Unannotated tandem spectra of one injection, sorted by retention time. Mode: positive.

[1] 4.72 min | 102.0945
m/z|intensité
74.0081|72
59.0768|145
58.9031|31
58.0669|999
57.0476|31
56.0510|72
51.9335|31
46.9950|72
45.9479|31
44.9814|36
43.0570|72
42.9289|31
42.0349|36
41.0404|109

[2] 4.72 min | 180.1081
m/z|intensité
180.1092|449
165.0891|69
121.0914|69
108.0852|999
93.0590|250
89.0588|23
85.0298|23
80.0509|46
79.0556|46
73.0285|91
59.0520|23
57.0752|23
56.9649|151
45.0342|46

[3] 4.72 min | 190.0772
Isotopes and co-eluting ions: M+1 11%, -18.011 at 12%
m/z|intensité
180.1111|999
172.0701|666
108.0866|999
107.0765|666
86.0971|999
81.0498|333
71.9576|333
69.0723|666
64.0051|333
56.9627|333
55.0539|333
45.0323|333
44.0512|333
42.0394|333

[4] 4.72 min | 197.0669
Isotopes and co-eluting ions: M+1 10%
m/z|intensité
169.8943|199
142.9580|199
138.0258|199
132.9662|199
126.0245|199
110.0357|199
96.9975|299
83.9821|199
72.9384|199
70.9620|199
67.9834|299
56.9638|999
55.9648|100
40.9738|100

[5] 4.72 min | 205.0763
m/z|intensité
170.0629|40
163.9733|53
146.0614|149
145.1118|53
144.0860|53
142.0704|40
118.0686|168
91.0593|27
86.0345|726
85.0311|999
61.0899|27
60.0846|162
56.9659|40
43.0201|40

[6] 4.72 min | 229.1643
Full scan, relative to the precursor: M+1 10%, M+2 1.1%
m/z|intensité
229.1627|689
170.0885|32
142.0905|860
124.0804|117
116.0736|60
114.0595|104
110.0770|37
98.0620|27
96.0834|66
70.0675|999
68.0506|48
60.0824|188
59.0747|40
58.0658|172

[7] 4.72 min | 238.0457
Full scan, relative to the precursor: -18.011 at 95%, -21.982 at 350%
m/z|intensité
229.1541|304
156.0400|422
142.0905|570
138.0225|95
126.0260|257
96.9975|126
94.0008|126
84.9637|95
83.9821|95
72.9588|126
70.0663|225
58.0669|63
57.9481|63
56.9649|999

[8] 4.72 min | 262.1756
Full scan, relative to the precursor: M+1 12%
m/z|intensité
262.1743|20
203.0924|20
159.0688|20
144.1062|33
103.0404|127
101.0628|87
85.0298|999
83.0522|33
73.0705|20
60.0824|43
57.0338|20
55.0559|20

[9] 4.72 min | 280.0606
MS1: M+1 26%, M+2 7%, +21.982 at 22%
m/z|intensité
220.0329|640
206.0170|398
202.0283|260
192.0413|208
176.0453|274
174.0242|260
150.0319|388
149.0265|999
147.9904|894
132.9970|208
98.9771|833
85.0324|208
57.0699|156
56.9670|407

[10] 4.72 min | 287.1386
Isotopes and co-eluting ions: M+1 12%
m/z|intensité
170.0537|279
163.9787|186
156.0400|999
153.0316|186
147.9904|186
140.0425|186
132.9970|186
124.0178|186
110.0770|465
98.9771|186
83.9808|186
82.0002|186
72.9636|279
56.9680|279

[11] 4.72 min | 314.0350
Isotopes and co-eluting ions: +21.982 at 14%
m/z|intensité
273.1223|553
270.9690|96
255.1114|96
232.9695|64
228.0959|64
214.9634|365
174.0483|128
156.0383|999
139.0099|96
98.9799|64
83.9743|64
72.9624|64
72.0816|64
56.9659|128

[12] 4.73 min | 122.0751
m/z|intensité
105.0473|999
94.0444|500
77.0369|500
63.9848|500
57.9331|428
57.0349|999
54.0388|500
53.0843|428
51.9123|428
45.0351|428
43.9077|428
42.0358|428
40.9999|428
40.0204|428

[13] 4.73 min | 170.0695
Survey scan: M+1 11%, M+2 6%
m/z|intensité
170.0702|185
153.0786|111
152.0579|145
139.0480|999
138.0406|139
135.0682|139
124.0867|139
99.0288|83
97.0168|83
83.0650|83
65.0391|56
58.9959|56
56.9670|56
53.0444|56

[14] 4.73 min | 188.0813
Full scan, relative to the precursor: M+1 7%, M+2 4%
m/z|intensité
170.0684|999
152.0561|489
146.9238|188
140.0541|566
139.0497|988
138.0406|150
118.0670|450
107.0736|317
99.0274|366
97.0141|113
72.0816|283
65.0436|150
58.9959|113
56.9659|113

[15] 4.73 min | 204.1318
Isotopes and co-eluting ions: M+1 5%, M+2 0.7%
m/z|intensité
85.0311|999
60.0824|45

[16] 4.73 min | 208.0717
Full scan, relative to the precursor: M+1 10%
m/z|intensité
85.0311|999
60.0824|43

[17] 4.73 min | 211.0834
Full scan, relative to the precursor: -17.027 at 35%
m/z|intensité
152.0405|999
123.0198|500
116.0751|500
105.9726|500
105.0747|500
98.9799|500
98.0801|500
96.0668|500
94.9269|500
83.9756|999
81.0713|500
59.0542|500
58.0476|500
56.9723|999

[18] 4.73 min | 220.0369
m/z|intensité
206.0210|999
177.1396|500
145.1084|500
132.9646|500
102.9748|500
84.0503|250
83.0023|250
79.9817|500
75.9442|250
72.0673|250
68.0517|250
56.9691|250
45.0464|250
43.0192|500

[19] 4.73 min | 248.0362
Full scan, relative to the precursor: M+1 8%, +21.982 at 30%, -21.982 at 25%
m/z|intensité
187.0649|500
165.9661|749
144.0202|500
142.0018|749
120.0775|500
109.9959|999
102.9549|749
98.9784|749
94.0022|250
82.0028|500
75.0260|250
68.9614|250
56.9702|500
43.0431|250

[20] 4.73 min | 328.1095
m/z|intensité
287.1379|429
214.9592|284
170.0537|424
156.0382|999
153.0247|171
152.0769|284
150.0577|918
139.0132|227
134.0688|114
107.0866|114
84.9586|114
81.9990|114
72.9624|114
70.0675|114

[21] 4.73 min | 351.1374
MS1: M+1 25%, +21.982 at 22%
m/z|intensité
351.1406|360
238.0550|360
220.0370|999
192.0374|360
170.0482|360
160.9978|360
156.0400|360
147.9938|720
140.0392|180
139.0845|180
90.9775|180
87.0687|180
84.0503|180
56.9680|360

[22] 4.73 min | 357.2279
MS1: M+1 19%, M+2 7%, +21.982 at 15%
m/z|intensité
298.0926|301
272.0202|451
254.0037|301
244.1277|301
220.0350|301
169.1386|752
147.0856|301
143.1193|150
141.1039|150
140.9186|150
130.0476|150
116.0781|150
86.0984|451
70.0663|999

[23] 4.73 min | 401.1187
m/z|intensité
282.1941|88
281.0291|59
238.0463|59
233.1626|88
220.0329|492
206.0170|59
185.1286|88
169.1021|999
157.1391|59
148.9974|59
147.9853|146
141.1089|117
86.1023|117
70.0663|298

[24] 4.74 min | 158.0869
m/z|intensité
158.0848|250
146.9102|250
128.8643|250
102.0954|250
101.8640|250
99.9765|250
98.9812|749
98.0689|250
72.0840|749
70.0663|999
56.9649|250
54.9851|500
45.0040|214
44.0549|214

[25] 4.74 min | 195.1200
m/z|intensité
177.1116|267
149.1123|200
146.1803|67
139.0381|67
136.1073|57
135.0960|999
134.8527|57
129.8810|67
113.0277|67
108.0486|67
95.0461|67
90.0283|67
57.0635|67
51.0110|67

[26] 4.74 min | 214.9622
m/z|intensité
177.1116|220
154.9430|440
116.0705|220
112.9306|220
110.9442|110
98.9757|999
72.9396|110
72.0864|110
71.9504|110
70.0663|220
68.0355|110
56.9670|220
56.0500|110
43.0551|110

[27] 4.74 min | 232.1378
m/z|intensité
208.7776|198
144.9324|198
113.0143|198
110.0283|297
100.9738|198
98.9812|198
85.0298|999
72.0864|99
69.9088|99
66.0335|99
61.0108|99
56.0479|99
54.9871|99
41.0305|99

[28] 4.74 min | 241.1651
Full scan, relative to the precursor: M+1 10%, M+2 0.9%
m/z|intensité
241.1637|999
213.1683|16
196.1037|78
168.1112|10
144.1062|24
128.1092|43
116.1129|6
98.9784|174
98.0982|13
84.0826|112
81.0372|8
72.0816|7
70.0651|24
58.0658|167

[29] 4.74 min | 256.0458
m/z|intensité
241.1658|999
196.0998|92
156.0400|55
128.1060|55
126.0292|37
124.1133|37
100.1142|37
98.9784|328
89.0614|37
84.0826|92
82.9997|37
72.0816|37
58.0658|92
56.9638|37

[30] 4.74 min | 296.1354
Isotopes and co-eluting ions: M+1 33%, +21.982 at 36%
m/z|intensité
272.0110|666
217.0474|333
214.0125|333
205.9887|333
175.0900|333
156.0365|999
154.0800|333
149.0248|333
136.0844|999
119.0510|666
112.9232|333
95.9814|333
86.0801|333
85.0441|333

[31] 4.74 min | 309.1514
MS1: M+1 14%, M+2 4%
m/z|intensité
188.0812|386
170.0684|999
140.0574|51
122.0754|473
81.0447|41

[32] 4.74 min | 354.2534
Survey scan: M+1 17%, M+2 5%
m/z|intensité
354.2550|331
272.0249|27
241.1593|54
220.0329|27
188.0792|480
170.0702|999
140.0525|41
122.0739|401
81.0485|27

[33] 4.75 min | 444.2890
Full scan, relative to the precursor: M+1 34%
m/z|intensité
403.0835|32
354.2444|63
326.8018|32
241.1658|120
240.9956|32
204.1292|999
145.0525|48
85.0298|32
60.0824|32

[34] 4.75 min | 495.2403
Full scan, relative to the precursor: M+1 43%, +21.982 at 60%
m/z|intensité
435.0991|999
402.2037|264
392.2130|264
375.1739|264
331.1606|264
292.1390|264
291.1382|264
273.1432|264
245.1345|264
205.1082|264
204.1312|659
173.0300|264
147.0788|264
120.0806|264

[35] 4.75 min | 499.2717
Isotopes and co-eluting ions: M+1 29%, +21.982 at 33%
m/z|intensité
499.2737|666
368.1648|666
352.2212|333
342.4181|333
340.1619|333
322.1666|666
295.1711|333
267.1331|333
259.8991|333
249.1045|999
239.1230|666
110.0740|666
105.9206|333
56.0794|333

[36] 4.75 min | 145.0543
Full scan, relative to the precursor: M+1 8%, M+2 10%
m/z|intensité
118.0670|500
103.9640|500
101.9293|500
85.0350|500
79.9767|500
62.9302|999
58.9851|500
57.0370|500
52.9001|428
45.0360|500
44.0531|428
42.9915|428
41.0404|428
40.9360|428

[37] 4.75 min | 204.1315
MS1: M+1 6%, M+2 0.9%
m/z|intensité
144.1062|24
85.0376|999
60.0824|93
57.0349|25
43.0191|29

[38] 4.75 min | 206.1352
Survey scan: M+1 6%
m/z|intensité
87.0346|93
86.0345|55
85.0311|999
60.0835|48

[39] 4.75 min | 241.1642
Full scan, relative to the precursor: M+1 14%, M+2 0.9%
m/z|intensité
241.1658|999
213.1683|9
196.1037|71
168.1075|18
144.1028|17
128.1092|60
126.0576|8
100.1156|8
98.9770|143
98.1009|15
84.0825|97
72.0828|11
70.0675|31
58.0658|152

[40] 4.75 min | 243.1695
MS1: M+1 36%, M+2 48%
m/z|intensité
243.1669|318
241.1636|999
198.1064|59
197.1699|44
196.0998|140
128.1092|59
98.9784|241
98.1037|29
84.9961|29
84.0825|94
72.0816|74
70.0663|29
58.0669|111
50.0460|29

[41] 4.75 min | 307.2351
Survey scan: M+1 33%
m/z|intensité
136.0794|30
104.1088|999
60.0824|30

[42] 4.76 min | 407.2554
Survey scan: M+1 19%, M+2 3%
m/z|intensité
204.1311|999
145.0542|47
85.0311|102
60.0824|24

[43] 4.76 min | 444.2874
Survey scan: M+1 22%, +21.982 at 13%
m/z|intensité
403.0637|22
241.1614|88
204.1292|999
145.0525|37
85.0311|107

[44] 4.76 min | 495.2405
m/z|intensité
495.2403|247
435.0931|309
392.2185|185
374.1891|185
330.1562|185
291.1454|185
273.1293|309
216.1063|185
205.1102|309
204.1292|999
147.0805|247
129.0686|123
120.0821|247
101.0727|185

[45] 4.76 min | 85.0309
m/z|intensité
65.9284|171
62.9949|171
61.9286|171
61.0273|171
59.9507|171
58.0776|171
56.9924|171
50.0559|200
49.0055|171
48.0432|171
45.0002|400
42.9565|171
42.0367|999
41.0404|171

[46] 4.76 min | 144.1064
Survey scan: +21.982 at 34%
m/z|intensité
129.0845|33
113.0352|33
102.9705|66
85.0324|33
84.0813|999
58.9786|99
58.0658|99
56.0489|33
44.9163|28
44.0503|28
43.0228|28
42.9058|28
42.0340|66
41.0611|28

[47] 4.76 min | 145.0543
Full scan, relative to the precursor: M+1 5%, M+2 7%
m/z|intensité
113.0023|185
102.9705|185
85.0298|370
74.0710|92
69.9722|92
62.9291|999
60.9362|92
60.0454|185
58.0669|185
57.0359|92
56.0521|92
51.9183|92
44.0531|92
43.0191|92

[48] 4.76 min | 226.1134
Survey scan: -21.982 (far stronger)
m/z|intensité
183.0748|400
125.0262|599
124.0319|400
120.0605|599
112.0095|400
107.0619|400
102.9734|999
102.0130|999
83.9975|599
82.9984|799
79.0543|400
58.0626|400
45.9269|200
45.0341|200

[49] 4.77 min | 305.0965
m/z|intensité
270.1021|831
244.1145|297
243.1318|530
232.1122|569
226.1030|517
214.1049|640
204.1251|339
150.0594|999
145.0508|265
124.0788|323
112.0869|740
110.0740|757
95.0625|266
85.0311|519

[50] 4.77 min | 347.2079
m/z|intensité
329.2019|27
287.1450|27
272.1662|45
215.1467|36
170.0555|27
156.0382|27
150.0628|36
143.1227|36
130.0572|27
120.0698|36
115.0522|36
98.9770|45
87.0556|45
86.0984|999

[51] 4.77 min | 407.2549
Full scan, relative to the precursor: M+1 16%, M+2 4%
m/z|intensité
204.1311|999
145.0542|37
85.0298|85
60.0824|26

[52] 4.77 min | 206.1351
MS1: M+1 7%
m/z|intensité
146.1108|25
87.0360|930
86.0333|488
85.0312|999
84.0827|22
82.9986|21
61.0867|38
60.0825|130
57.0350|35
43.0192|31

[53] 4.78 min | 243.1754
m/z|intensité
243.1760|851
198.1185|32
197.1721|999
100.9740|39
98.9772|63
98.0969|35
87.0360|63
86.0346|23
85.0299|70
84.0827|89
72.0829|123
59.0683|32
58.0670|179

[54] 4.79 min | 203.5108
m/z|intensité
85.0312|999
60.0825|41

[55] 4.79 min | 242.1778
m/z|intensité
197.1070|124
144.1048|30
129.1119|34
128.1110|38
99.9794|33
98.9786|143
85.0312|999
84.0853|94
70.0687|21
60.0803|72
59.0672|64
58.0659|221

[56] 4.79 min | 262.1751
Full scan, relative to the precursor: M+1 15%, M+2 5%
m/z|intensité
262.1746|35
145.0511|54
144.1064|32
85.0299|999
60.0814|51
59.0499|71

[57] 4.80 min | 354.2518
m/z|intensité
354.2530|999
309.1935|29
308.2527|19
285.9062|30
272.0161|61
241.1619|251
220.0333|19
196.1061|19
182.0896|26
128.1095|79
116.1101|30
84.0840|23
72.0829|19
58.0659|105

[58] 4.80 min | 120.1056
m/z|intensité
120.1054|33
103.0577|149
102.0956|638
91.0568|74
77.0407|173
72.0829|33
60.0814|57
59.0759|384
58.0681|999
56.0617|25
55.0581|33
53.0393|25
51.0241|33
43.0192|71

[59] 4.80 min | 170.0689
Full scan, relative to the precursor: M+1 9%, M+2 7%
m/z|intensité
170.0687|288
152.0581|264
139.0516|999
138.0392|151
124.0885|186
107.0767|91
106.0655|121
102.0998|151
99.0290|91
97.0129|151
86.0216|91
83.0626|91
65.0392|91
58.0659|91

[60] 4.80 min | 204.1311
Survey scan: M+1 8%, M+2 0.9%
m/z|intensité
85.0313|999
60.0825|49

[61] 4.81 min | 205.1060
m/z|intensité
100.0244|55
86.0347|505
85.0313|999
61.0856|20
60.0825|94
57.0339|25

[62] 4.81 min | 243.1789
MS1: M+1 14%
m/z|intensité
243.1761|672
197.1722|999
128.1111|35
116.1116|35
100.0230|79
98.9786|23
98.1345|23
86.0347|307
85.0300|439
84.0840|65
72.0805|47
61.0845|47
60.0836|35
58.0649|82

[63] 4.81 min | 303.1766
m/z|intensité
243.1783|107
197.1703|171
174.0449|54
143.1196|54
127.0412|999
116.0783|54
115.0495|81
113.0234|54
87.0610|54
86.0985|592
85.0274|81
73.0334|27
72.0865|27
71.0142|54

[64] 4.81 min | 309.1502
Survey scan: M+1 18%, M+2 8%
m/z|intensité
188.0815|387
170.0705|999
140.0577|36
122.0756|442
81.0474|40

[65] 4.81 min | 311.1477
m/z|intensité
190.0758|430
189.0812|104
188.0796|214
172.0630|829
171.0727|138
170.0687|754
152.0425|40
142.0523|77
140.0594|87
124.0822|42
123.0808|70
122.0741|999
81.0462|46

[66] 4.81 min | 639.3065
m/z|intensité
522.1081|500
490.1473|500
458.2266|749
355.2139|999
337.2063|749
327.2217|500
285.0988|500
256.1342|749
238.1292|500
190.0739|749
172.0686|999
159.8979|250
122.0741|749
70.0664|500

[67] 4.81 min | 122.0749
m/z|intensité
122.0709|999
101.9677|999
98.0329|999
81.0309|999
59.0791|856
58.0370|856
57.0349|999
56.0532|856
55.8997|856
54.0326|856
52.9135|856
50.9689|856
46.0662|856
42.0395|999

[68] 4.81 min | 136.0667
m/z|intensité
119.0419|339
109.0591|49
107.0504|392
94.0446|49
92.0275|98
91.0581|999
79.0532|49
77.0431|49
65.0392|439
51.0201|25
46.9970|25
42.0331|25
40.9801|25
40.0062|25

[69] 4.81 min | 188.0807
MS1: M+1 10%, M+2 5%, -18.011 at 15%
m/z|intensité
170.0686|999
152.0580|328
140.0593|440
139.0465|650
128.1237|47
118.0702|47
107.0737|132
106.0712|70
100.0764|70
99.0289|292
91.0581|70
72.0829|116
65.0403|116
58.9948|70

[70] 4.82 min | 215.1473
m/z|intensité
154.9344|33
139.0515|45
116.0767|22
112.9218|22
107.0039|22
99.9794|22
98.9772|105
72.0841|999
70.0664|33
56.0500|22

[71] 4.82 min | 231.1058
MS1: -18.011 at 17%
m/z|intensité
171.0817|39
116.0722|742
72.0841|58
70.0664|999

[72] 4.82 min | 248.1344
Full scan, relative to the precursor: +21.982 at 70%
m/z|intensité
159.0832|412
146.9240|309
119.9622|206
116.0782|412
114.0551|516
113.0742|999
103.9241|206
98.9590|206
82.9985|103
81.9965|412
70.0640|979
67.9417|103
60.0836|103
56.9670|309

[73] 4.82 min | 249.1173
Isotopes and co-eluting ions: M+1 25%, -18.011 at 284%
m/z|intensité
116.0752|242
114.0656|81
113.0727|81
106.9748|81
106.0567|161
98.0579|81
88.0419|242
86.1011|81
84.0479|81
74.0614|999
71.0687|242
70.0676|81
60.0487|161
56.0564|81

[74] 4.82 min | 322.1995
m/z|intensité
305.1833|400
282.7708|400
190.1105|400
175.1274|799
160.0631|400
120.0869|999
116.0722|599
114.1137|200
112.9233|200
112.0900|400
103.0591|200
78.9870|200
70.0676|599
60.0607|200

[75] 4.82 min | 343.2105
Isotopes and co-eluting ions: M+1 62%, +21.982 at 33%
m/z|intensité
237.7865|188
230.1213|282
213.0967|188
183.0009|188
172.9471|375
154.9379|282
123.0620|94
122.0787|94
120.9972|94
120.0946|94
117.0721|94
116.0737|282
86.1024|188
70.0676|999

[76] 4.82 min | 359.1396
m/z|intensité
359.1392|999
341.1246|147
256.9827|147
240.1109|367
230.0019|147
172.9508|147
162.9959|147
147.0483|73
129.1119|73
116.0782|73
84.0814|147
70.0676|73
44.9955|73
41.9703|73

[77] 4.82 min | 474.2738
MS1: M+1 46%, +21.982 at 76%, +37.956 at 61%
m/z|intensité
433.0733|666
359.1179|666
357.0887|666
341.2077|666
286.1936|999
268.1451|666
183.0846|333
171.1203|333
149.1794|333
143.1195|333
140.0593|333
116.0828|333
82.9819|666
45.9670|333

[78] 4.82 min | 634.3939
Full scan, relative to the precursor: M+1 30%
m/z|intensité
634.3965|999
572.0961|54
453.1174|27
409.7390|27
394.6917|27
356.0272|27
305.9645|27
302.0904|27
286.1365|27
268.1151|27
194.0156|27
138.0309|27
121.1209|54
116.0661|27

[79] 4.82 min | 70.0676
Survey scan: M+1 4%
m/z|intensité
70.0676|999
68.0530|103
53.0434|10
44.0522|25
43.0561|144
42.0377|15
41.0395|100

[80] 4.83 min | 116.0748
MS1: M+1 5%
m/z|intensité
70.0676|999
43.0552|24

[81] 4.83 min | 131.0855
m/z|intensité
70.0676|999
44.0494|32
42.0358|22

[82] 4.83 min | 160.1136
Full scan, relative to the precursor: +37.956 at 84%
m/z|intensité
115.0509|131
101.0742|131
99.9780|131
97.0433|327
84.0466|131
73.0310|196
72.0805|196
71.0639|534
70.0687|131
57.0477|196
55.0289|327
46.0652|999
45.0474|196
44.0494|261

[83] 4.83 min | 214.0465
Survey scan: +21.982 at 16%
m/z|intensité
154.0191|39
136.0108|71
105.9974|49
98.9786|999
72.9613|49
71.9541|49
70.0664|364
56.9660|58
54.9862|58

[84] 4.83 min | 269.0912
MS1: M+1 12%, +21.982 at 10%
m/z|intensité
269.0894|166
172.0316|166
154.0209|999
152.0043|264
138.0259|100
136.0091|546
116.0722|66
110.0756|133
106.0003|166
98.9786|217
72.9637|66
70.0687|365
56.9639|218
54.9862|33

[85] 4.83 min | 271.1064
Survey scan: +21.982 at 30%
m/z|intensité
271.1104|226
172.0297|226
156.0367|534
154.0209|737
152.0060|226
136.0091|302
134.0657|226
105.9974|151
98.9772|587
96.9962|151
86.0998|151
72.9625|151
70.0652|999
56.9692|302

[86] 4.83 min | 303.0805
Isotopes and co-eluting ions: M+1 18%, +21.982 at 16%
m/z|intensité
188.0139|317
174.0355|190
154.0191|190
142.0120|127
127.0411|999
119.9221|127
113.0249|127
112.0082|127
102.9578|127
86.0998|470
85.0299|127
81.9978|127
71.9517|127
56.9660|190

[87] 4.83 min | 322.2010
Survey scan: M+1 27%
m/z|intensité
322.1997|281
190.1048|187
188.0024|187
175.1255|468
158.1027|281
127.0363|187
120.0822|999
116.0722|281
112.0915|94
104.9164|94
86.0998|94
72.0853|187
70.0664|375
60.0618|94

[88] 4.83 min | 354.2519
m/z|intensité
354.2501|999
308.2525|98
291.0738|98
241.1639|197
128.1078|98
126.0546|98
120.0853|98
97.0253|49
90.1217|49
84.0827|49
73.9538|49
70.0664|98
58.0659|148
45.0201|49

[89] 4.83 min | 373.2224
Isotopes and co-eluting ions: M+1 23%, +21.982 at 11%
m/z|intensité
373.2197|75
268.1657|75
258.1465|75
241.1639|50
240.1785|50
219.1460|50
171.1167|100
160.0365|50
155.0849|759
143.1228|75
127.0886|125
116.0812|50
86.1011|290
70.0652|999

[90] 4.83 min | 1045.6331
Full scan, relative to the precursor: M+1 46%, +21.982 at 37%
m/z|intensité
1045.6395|999
390.9648|58
350.0096|58
325.3709|58
298.2385|58
276.1644|58
192.1448|58
181.9871|58
155.0884|174
143.1262|58
136.1124|58
74.9981|58
70.0687|58
43.9105|58

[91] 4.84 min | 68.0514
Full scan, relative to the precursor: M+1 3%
m/z|intensité
68.0519|999
56.1448|97
55.9365|97
55.3401|97
54.6262|97
54.0110|97
53.7387|113
53.0066|97
51.9144|97
50.9830|97
44.9146|97
42.9612|97
41.9475|97
41.0414|607

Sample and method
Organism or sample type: Homo sapiens
MS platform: ABI Sciex 6600 TripleTOF
Genotype: YEATS4 knockdown
Strain: MCF-7
Material: breast cancer cells
This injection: sample source: MCF-7 cell; chromatography: Reversed phase; ACQUITY UPLC BEH Amide (100 x 2.1mm,1.7um)
Data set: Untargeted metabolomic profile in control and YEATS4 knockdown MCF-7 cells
